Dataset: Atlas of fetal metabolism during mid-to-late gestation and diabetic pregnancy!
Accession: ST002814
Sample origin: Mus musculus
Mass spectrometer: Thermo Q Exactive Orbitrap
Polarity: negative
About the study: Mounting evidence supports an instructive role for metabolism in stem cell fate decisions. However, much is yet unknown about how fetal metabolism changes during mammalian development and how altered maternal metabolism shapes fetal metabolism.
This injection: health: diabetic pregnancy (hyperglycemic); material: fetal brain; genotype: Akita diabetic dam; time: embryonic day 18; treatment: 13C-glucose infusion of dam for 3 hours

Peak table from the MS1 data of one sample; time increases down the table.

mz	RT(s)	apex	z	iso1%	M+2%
338.986	570	1.5e5	-	-	-
723.906	570	8.4e4	-	-	-
79.955	570	5.4e4	-	-	-
182.995	570	5.0e4	-	-	-
371.944	570	3.6e4	-	-	-
625.930	573	2.1e5	1	32	17
536.065	573	1.0e5	-	-	-
449.030	573	9.6e4	-	-	-
565.957	573	7.4e4	2	38	-
460.024	573	5.2e4	-	-	-
178.901	573	4.3e4	-	-	-
196.021	573	3.3e4	-	-	-
583.961	573	2.8e4	-	-	-
126.029	573	2.1e4	-	-	-
88.002	573	2.1e4	-	-	-
159.064	573	2.0e4	-	-	-
645.918	573	1.9e4	-	-	-
144.064	573	1.7e4	-	-	-
252.489	576	2.0e5	-	-	-
134.045	576	1.8e5	-	-	-
545.964	576	1.3e5	1	21	-
456.018	576	1.2e5	1	21	-
276.979	576	1.1e5	2	22	-
480.968	576	1.1e5	-	-	-
570.959	576	9.5e4	1	31	-
543.930	576	9.1e4	-	-	-
284.976	576	9.1e4	2	21	-
323.026	576	7.9e4	-	-	-
465.472	576	7.6e4	2	32	-
511.000	576	6.7e4	-	-	-
271.998	576	6.6e4	-	-	-
528.454	576	6.5e4	-	-	-
576.945	576	6.2e4	2	60	-
180.519	576	5.6e4	-	-	-
200.992	576	5.4e4	-	-	-
501.038	576	5.3e4	-	-	-
407.005	576	4.9e4	-	-	-
408.009	576	4.6e4	-	-	-
647.911	576	4.3e4	-	-	-
392.900	576	4.2e4	-	-	-
524.957	576	3.9e4	-	-	-
424.974	576	3.7e4	-	-	-
542.924	576	3.6e4	-	-	-
748.050	576	3.6e4	-	-	-
442.971	576	3.5e4	-	-	-
770.022	576	3.3e4	-	-	-
126.497	576	2.8e4	-	-	-
909.985	576	2.8e4	-	-	-
641.908	576	2.7e4	-	-	-
587.934	576	2.2e4	-	-	-
127.074	576	1.8e4	-	-	-
587.975	576	1.8e4	-	-	-
481.046	576	1.7e4	-	-	-
127.049	576	1.4e4	-	-	-
264.037	579	1.9e5	-	-	-
467.041	579	1.6e5	1	34	-
766.013	579	1.2e5	1	33	24
254.989	579	1.1e5	-	-	-
358.000	579	1.1e5	-	-	-
282.027	579	1.0e5	-	-	-
663.020	579	8.7e4	1	41	26
296.006	579	8.5e4	-	-	-
230.995	579	7.6e4	-	-	-
182.953	579	6.9e4	-	-	-
549.934	579	6.7e4	1	29	-
80.963	579	5.7e4	-	-	-
339.033	579	4.7e4	-	-	-
559.903	579	3.9e4	-	-	-
164.984	579	3.4e4	-	-	-
259.065	579	3.4e4	-	-	-
646.982	579	3.2e4	-	-	-
264.973	579	2.6e4	-	-	-
281.266	579	2.4e4	-	-	-
535.944	579	2.2e4	-	-	-
519.048	582	2.0e5	1	38	-
317.097	582	1.0e5	-	-	-
359.003	582	9.2e4	-	-	-
360.007	582	8.2e4	-	-	-
182.989	582	7.6e4	-	-	-
416.963	582	7.2e4	-	-	-
521.054	582	6.4e4	-	-	-
522.057	582	6.0e4	-	-	-
787.983	582	5.5e4	1	40	-
523.062	582	4.6e4	-	-	-
160.960	582	4.6e4	-	-	-
378.978	582	4.0e4	-	-	-
415.073	582	3.5e4	-	-	-
281.002	582	2.7e4	-	-	-
460.176	582	2.1e4	-	-	-
885.960	582	2.1e4	-	-	-
169.085	582	1.4e4	-	-	-
742.063	585	6.4e4	1	35	-
393.005	585	5.6e4	-	-	-
262.961	585	4.0e4	-	-	-
205.033	585	4.0e4	-	-	-
373.097	585	3.9e4	-	-	-
309.504	585	2.7e4	-	-	-
260.123	585	2.6e4	-	-	-
532.969	585	2.4e4	-	-	-
282.960	585	2.3e4	-	-	-
182.928	585	2.3e4	-	-	-
288.129	585	1.8e4	-	-	-
566.119	588	1.2e5	-	-	-
569.129	588	8.9e4	-	-	-
567.122	588	7.2e4	-	-	-
545.098	588	7.1e4	-	-	-
568.125	588	4.5e4	-	-	-
274.139	588	4.1e4	-	-	-
118.997	588	3.9e4	-	-	-
182.977	588	3.4e4	-	-	-
341.106	588	3.1e4	-	-	-
407.050	588	3.1e4	-	-	-
349.051	588	2.4e4	-	-	-
243.061	588	2.4e4	-	-	-
303.025	592	1.3e5	-	-	-
475.083	592	8.7e4	-	-	-
316.032	592	7.0e4	-	-	-
415.517	592	6.6e4	2	52	-
832.047	592	6.6e4	-	-	-
479.034	592	4.8e4	-	-	-
149.007	592	3.6e4	-	-	-
443.094	592	3.6e4	-	-	-
303.007	592	2.9e4	-	-	-
182.896	592	2.3e4	-	-	-
426.508	592	2.2e4	-	-	-
303.151	592	2.2e4	-	-	-
585.090	592	2.0e4	-	-	-
629.270	592	1.9e4	-	-	-
213.184	592	1.3e4	-	-	-
443.013	595	1.5e5	1	16	25
629.153	595	1.2e5	-	-	-
288.081	595	8.2e4	1	21	-
513.118	595	8.0e4	1	25	-
545.145	595	7.6e4	-	-	-
108.036	595	7.6e4	-	-	-
705.145	595	7.2e4	-	-	-
200.054	595	6.9e4	-	-	-
130.532	595	6.7e4	-	-	-
129.041	595	6.5e4	-	-	-
810.074	595	6.5e4	-	-	-
121.517	595	6.1e4	-	-	-
244.044	595	6.0e4	-	-	-
444.099	595	5.6e4	-	-	-
75.770	595	4.9e4	-	-	-
325.050	595	4.5e4	-	-	-
341.028	595	3.4e4	-	-	-
155.044	595	3.4e4	-	-	-
156.028	595	3.1e4	-	-	-
183.028	595	3.0e4	-	-	-
615.255	595	2.4e4	-	-	-
226.034	595	2.3e4	-	-	-
156.065	595	2.3e4	-	-	-
131.069	595	1.8e4	-	-	-
408.087	595	1.6e4	-	-	-
141.090	595	1.4e4	-	-	-
158.080	595	1.3e4	-	-	-
423.039	598	1.4e5	-	-	-
495.107	598	1.4e5	1	22	-
187.993	598	1.2e5	-	-	-
303.138	598	1.1e5	-	-	-
168.979	598	8.7e4	-	-	-
303.096	598	8.6e4	-	-	-
706.097	598	6.1e4	-	-	-
347.045	598	5.4e4	-	-	-
514.167	598	4.2e4	-	-	-
521.016	598	4.0e4	-	-	-
341.036	598	3.2e4	-	-	-
423.990	598	2.5e4	-	-	-
423.027	598	2.1e4	-	-	-
160.023	598	1.1e4	-	-	-
338.064	601	3.7e4	-	-	-
330.020	601	3.6e4	-	-	-
263.040	601	2.2e4	-	-	-
195.006	601	2.1e4	-	-	-
505.073	601	1.9e4	-	-	-
123.900	601	1.6e4	-	-	-
441.987	601	1.6e4	-	-	-
182.954	604	6.7e4	-	-	-
593.154	604	6.2e4	-	-	-
915.230	604	3.7e4	-	-	-
211.994	604	3.6e4	-	-	-
387.042	604	3.4e4	-	-	-
580.538	604	2.9e4	-	-	-
381.058	604	2.4e4	-	-	-
322.042	604	2.4e4	-	-	-
236.172	604	1.5e4	-	-	-
215.054	604	1.2e4	-	-	-
271.055	607	1.4e5	-	-	-
306.065	607	1.0e5	2	28	-
569.547	607	6.1e4	2	71	-
333.026	607	4.8e4	-	-	-
611.181	607	4.3e4	-	-	-
140.070	607	3.0e4	-	-	-
184.059	607	2.5e4	-	-	-
184.934	607	2.5e4	-	-	-
329.026	607	2.4e4	-	-	-
144.028	607	2.2e4	-	-	-
166.064	607	1.7e4	-	-	-
853.205	607	1.5e4	-	-	-
129.998	607	1.4e4	-	-	-
169.121	607	1.1e4	-	-	-
91.049	607	1.0e4	-	-	-
667.060	611	1.6e5	1	42	51
731.097	611	1.1e5	1	32	12
182.936	611	8.1e4	-	-	-
655.105	611	6.7e4	1	26	-
649.092	611	5.2e4	1	40	-
318.092	611	5.1e4	-	-	-
259.011	611	5.0e4	-	-	-
822.227	611	3.9e4	-	-	-
380.012	611	3.8e4	-	-	-
306.571	611	3.6e4	-	-	-
393.077	611	3.5e4	-	-	-
106.039	611	3.1e4	-	-	-
753.078	611	3.1e4	-	-	-
152.786	611	2.1e4	-	-	-
70.348	611	2.0e4	-	-	-
304.060	611	1.9e4	-	-	-
319.076	611	1.8e4	-	-	-
682.108	611	1.7e4	-	-	-
272.087	611	1.3e4	-	-	-
160.947	611	1.2e4	-	-	-
588.070	614	1.9e5	1	22	-
175.997	614	1.2e5	-	-	-
744.079	614	1.1e5	1	31	-
371.535	614	8.1e4	2	30	-
254.980	614	7.0e4	-	-	-
293.532	614	3.8e4	-	-	-
554.119	614	2.3e4	-	-	-
829.071	614	1.8e4	-	-	-
200.984	614	1.7e4	-	-	-
218.011	614	1.2e4	-	-	-
307.149	614	1.2e4	-	-	-
308.080	614	1.1e4	-	-	-
204.997	617	1.3e5	-	-	-
610.108	617	9.6e4	-	-	-
182.954	617	6.8e4	-	-	-
356.385	617	6.1e4	3	40	-
210.970	617	5.9e4	-	-	-
714.239	617	5.5e4	1	33	-
262.951	617	4.7e4	-	-	-
275.086	617	4.5e4	-	-	-
288.948	617	4.4e4	-	-	-
304.077	617	4.1e4	-	-	-
267.037	617	2.6e4	-	-	-
374.983	617	2.3e4	-	-	-
304.551	617	2.1e4	-	-	-
209.974	617	1.8e4	-	-	-
465.979	617	1.7e4	-	-	-
812.213	617	1.5e4	-	-	-
281.013	617	1.3e4	-	-	-
78.957	620	1.6e5	-	-	-
201.134	620	7.0e4	-	-	-
351.054	620	6.5e4	-	-	-
365.033	620	5.5e4	-	-	-
184.967	620	3.7e4	-	-	-
186.963	620	3.6e4	-	-	-
300.037	620	2.4e4	-	-	-
274.055	620	2.1e4	-	-	-
226.940	620	1.5e4	-	-	-
228.919	620	1.5e4	-	-	-
116.981	620	1.5e4	-	-	-
163.023	620	1.2e4	-	-	-
401.047	623	1.6e5	1	13	-
247.055	623	1.4e5	-	-	-
246.060	623	1.4e5	-	-	-
169.983	623	7.0e4	-	-	-
244.950	623	5.6e4	-	-	-
313.002	623	5.5e4	-	-	-
359.037	623	4.1e4	-	-	-
229.045	623	3.0e4	-	-	-
182.980	623	2.9e4	-	-	-
180.979	623	2.8e4	-	-	-
228.049	623	2.6e4	-	-	-
390.978	623	2.2e4	-	-	-
94.969	623	1.4e4	-	-	-
298.044	623	1.3e4	-	-	-
344.027	627	1.5e5	-	-	-
288.985	627	1.4e5	-	-	-
252.913	627	1.3e5	-	-	-
216.917	627	1.0e5	-	-	-
282.951	627	9.8e4	-	-	-
308.046	627	8.9e4	-	-	-
298.022	627	8.0e4	-	-	-
348.900	627	5.5e4	-	-	-
404.040	627	5.0e4	-	-	-
196.930	627	4.6e4	-	-	-
272.912	627	4.5e4	-	-	-
395.085	627	4.3e4	-	-	-
254.902	627	4.2e4	-	-	-
97.958	627	4.2e4	-	-	-
136.938	627	3.9e4	-	-	-
238.899	627	3.8e4	-	-	-
271.923	627	3.6e4	-	-	-
232.881	627	3.4e4	-	-	-
218.903	627	3.1e4	-	-	-
298.034	627	2.7e4	-	-	-
339.024	627	2.2e4	-	-	-
175.935	627	2.1e4	-	-	-
314.894	627	1.8e4	-	-	-
180.941	627	1.8e4	-	-	-
358.999	627	1.2e4	-	-	-
158.932	630	7.9e4	-	-	-
306.996	630	4.4e4	-	-	-
254.989	630	3.9e4	-	-	-
96.962	630	3.8e4	-	-	-
152.915	630	3.0e4	-	-	-
224.904	630	2.2e4	-	-	-
136.951	630	2.0e4	-	-	-
134.914	630	1.9e4	-	-	-
218.942	630	1.7e4	-	-	-
192.908	630	1.5e4	-	-	-
330.027	630	1.2e4	-	-	-
275.015	634	7.0e4	1	29	25
336.014	634	3.9e4	-	-	-
230.962	634	3.7e4	-	-	-
273.000	634	2.2e4	-	-	-
278.025	634	1.4e4	-	-	-
421.072	634	9.5e3	-	-	-
78.957	637	1.4e5	-	-	-
111.018	637	3.6e4	-	-	-
265.465	637	2.8e4	-	-	-
586.056	637	2.5e4	-	-	-
180.520	637	2.2e4	-	-	-
130.021	641	1.7e5	-	-	-
402.992	641	1.7e5	1	11	-
191.045	641	9.6e4	-	-	-
463.996	641	6.9e4	-	-	-
193.051	641	5.7e4	-	-	-
252.958	641	5.3e4	-	-	-
192.048	641	4.9e4	-	-	-
602.901	641	4.7e4	-	-	-
493.942	641	4.2e4	-	-	-
520.903	641	4.1e4	-	-	-
463.981	641	3.8e4	-	-	-
290.992	641	3.3e4	-	-	-
289.988	641	3.3e4	-	-	-
220.503	641	3.3e4	-	-	-
362.048	641	3.1e4	-	-	-
522.937	641	3.0e4	-	-	-
624.884	641	2.8e4	-	-	-
473.470	641	2.7e4	-	-	-
300.948	641	2.4e4	-	-	-
240.975	641	2.2e4	-	-	-
323.026	641	1.9e4	-	-	-
158.923	641	1.6e4	-	-	-
87.034	641	1.4e4	-	-	-
487.974	641	1.3e4	-	-	-
155.069	641	1.2e4	-	-	-
176.017	644	1.7e5	-	-	-
113.013	644	1.7e5	-	-	-
294.991	644	1.6e5	-	-	-
296.998	644	9.7e4	-	-	-
131.024	644	9.6e4	-	-	-
604.065	644	9.2e4	1	55	-
177.021	644	8.2e4	-	-	-
526.906	644	8.1e4	1	25	-
114.017	644	6.9e4	-	-	-
295.995	644	6.8e4	-	-	-
372.967	644	5.6e4	-	-	-
213.991	644	5.3e4	-	-	-
214.994	644	5.3e4	-	-	-
232.001	644	4.8e4	-	-	-
298.001	644	4.4e4	-	-	-
293.995	644	4.3e4	-	-	-
606.072	644	4.1e4	-	-	-
374.974	644	3.9e4	1	35	-
86.031	644	3.1e4	-	-	-
373.970	644	2.8e4	-	-	-
234.008	644	2.8e4	-	-	-
610.085	644	2.7e4	-	-	-
178.024	644	2.3e4	-	-	-
273.463	644	2.1e4	-	-	-
89.013	644	2.0e4	-	-	-
310.976	644	1.9e4	-	-	-
246.975	644	1.9e4	-	-	-
609.082	644	1.8e4	-	-	-
296.002	644	1.7e4	-	-	-
310.965	644	1.6e4	-	-	-
299.004	644	1.6e4	-	-	-
232.995	644	1.5e4	-	-	-
542.926	644	1.3e4	-	-	-
87.007	647	9.2e4	-	-	-
230.998	647	9.1e4	-	-	-
191.048	647	9.1e4	-	-	-
212.987	647	8.9e4	-	-	-
191.009	647	8.1e4	1	22	24
366.024	647	7.7e4	1	22	-
213.000	647	6.9e4	-	-	-
193.055	647	5.4e4	-	-	-
233.005	647	5.1e4	-	-	-
192.052	647	4.7e4	-	-	-
607.075	647	4.4e4	1	57	-
192.012	647	4.4e4	-	-	-
192.014	647	4.2e4	-	-	-
88.010	647	4.0e4	-	-	-
214.003	647	3.5e4	-	-	-
215.007	647	3.2e4	-	-	-
252.980	647	2.7e4	-	-	-
194.018	647	2.5e4	-	-	-
